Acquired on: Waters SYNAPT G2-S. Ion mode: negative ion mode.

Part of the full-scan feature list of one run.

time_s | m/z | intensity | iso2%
410 | 569.267 | 6.8e2 | -
411 | 559.293 | 3.3e3 | -
411 | 760.367 | 1.9e3 | -
411 | 183.102 | 1.7e3 | -
411 | 139.113 | 1.2e3 | -
411 | 563.244 | 1.1e3 | -
411 | 526.284 | 7.4e2 | -
411 | 990.191 | 5.1e2 | -
411 | 599.260 | 5.0e2 | -
411 | 498.259 | 4.9e2 | -
411 | 604.251 | 4.6e2 | -
411 | 620.244 | 4.2e2 | -
412 | 1187.526 | 4.0e3 | -
412 | 572.241 | 3.9e3 | 47
412 | 515.319 | 3.0e3 | -
412 | 598.237 | 2.7e3 | -
412 | 644.240 | 2.3e3 | -
412 | 854.218 | 2.0e3 | -
412 | 712.228 | 2.0e3 | -
412 | 536.265 | 1.9e3 | -
412 | 494.257 | 1.9e3 | -
412 | 666.224 | 1.5e3 | -
412 | 626.295 | 1.2e3 | -
412 | 640.228 | 1.1e3 | 49
412 | 780.213 | 9.8e2 | -
412 | 848.203 | 8.0e2 | -
412 | 411.236 | 6.1e2 | -
412 | 916.185 | 5.4e2 | -
412 | 708.373 | 5.4e2 | -
412 | 548.295 | 5.1e2 | -
412 | 614.207 | 4.5e2 | -
413 | 252.087 | 3.0e3 | -
413 | 335.089 | 1.6e3 | -
413 | 515.260 | 1.2e3 | -
413 | 922.205 | 1.2e3 | -
413 | 708.214 | 8.6e2 | -
413 | 552.231 | 6.8e2 | -
413 | 549.299 | 4.6e2 | -
414 | 284.056 | 1.2e3 | -
414 | 353.233 | 9.9e2 | -
415 | 329.103 | 3.0e3 | -
415 | 369.046 | 1.7e3 | -
415 | 472.237 | 7.5e2 | -
415 | 489.284 | 7.0e2 | -
415 | 766.535 | 5.5e2 | -
415 | 636.244 | 4.6e2 | -
415 | 166.911 | 4.4e2 | -
416 | 503.336 | 4.3e3 | -
416 | 489.321 | 3.9e3 | -
416 | 566.275 | 2.6e3 | -
416 | 557.308 | 1.9e3 | -
416 | 475.267 | 1.8e3 | -
416 | 544.261 | 1.2e3 | -
416 | 363.144 | 8.0e2 | -
416 | 520.909 | 7.3e2 | -
416 | 634.263 | 5.8e2 | -
416 | 854.586 | 4.6e2 | -
418 | 252.073 | 2.3e3 | -
418 | 643.177 | 2.1e3 | -
418 | 393.192 | 1.4e3 | -
418 | 273.171 | 6.4e2 | -
418 | 818.425 | 6.2e2 | -
418 | 415.174 | 5.9e2 | -
418 | 546.247 | 5.6e2 | -
418 | 409.221 | 4.5e2 | -
419 | 491.261 | 3.9e3 | -
419 | 397.060 | 3.6e3 | -
419 | 559.248 | 1.1e3 | -
419 | 391.178 | 1.0e3 | -
419 | 565.262 | 9.5e2 | -
419 | 536.319 | 8.1e2 | -
419 | 571.285 | 7.8e2 | -
419 | 627.234 | 5.8e2 | -
419 | 327.217 | 5.5e2 | -
419 | 301.201 | 5.4e2 | -
419 | 297.132 | 4.3e2 | -
420 | 829.429 | 4.2e3 | -
420 | 365.233 | 3.3e3 | -
420 | 453.181 | 3.2e3 | -
420 | 641.176 | 3.1e3 | -
420 | 547.290 | 2.0e3 | -
420 | 549.305 | 2.0e3 | -
420 | 459.196 | 1.4e3 | -
420 | 442.226 | 1.0e3 | -
420 | 299.129 | 9.3e2 | -
420 | 441.188 | 8.3e2 | -
420 | 502.289 | 7.8e2 | -
420 | 499.187 | 7.5e2 | -
420 | 351.053 | 6.8e2 | -
420 | 565.324 | 5.3e2 | -
421 | 351.217 | 4.0e3 | -
421 | 325.201 | 3.2e3 | -
421 | 307.191 | 3.1e3 | -
421 | 333.206 | 3.0e3 | -
421 | 355.189 | 2.6e3 | -
421 | 289.180 | 2.3e3 | -
421 | 585.303 | 2.3e3 | -
421 | 245.191 | 2.2e3 | -
421 | 391.209 | 2.1e3 | -
421 | 481.240 | 1.7e3 | -
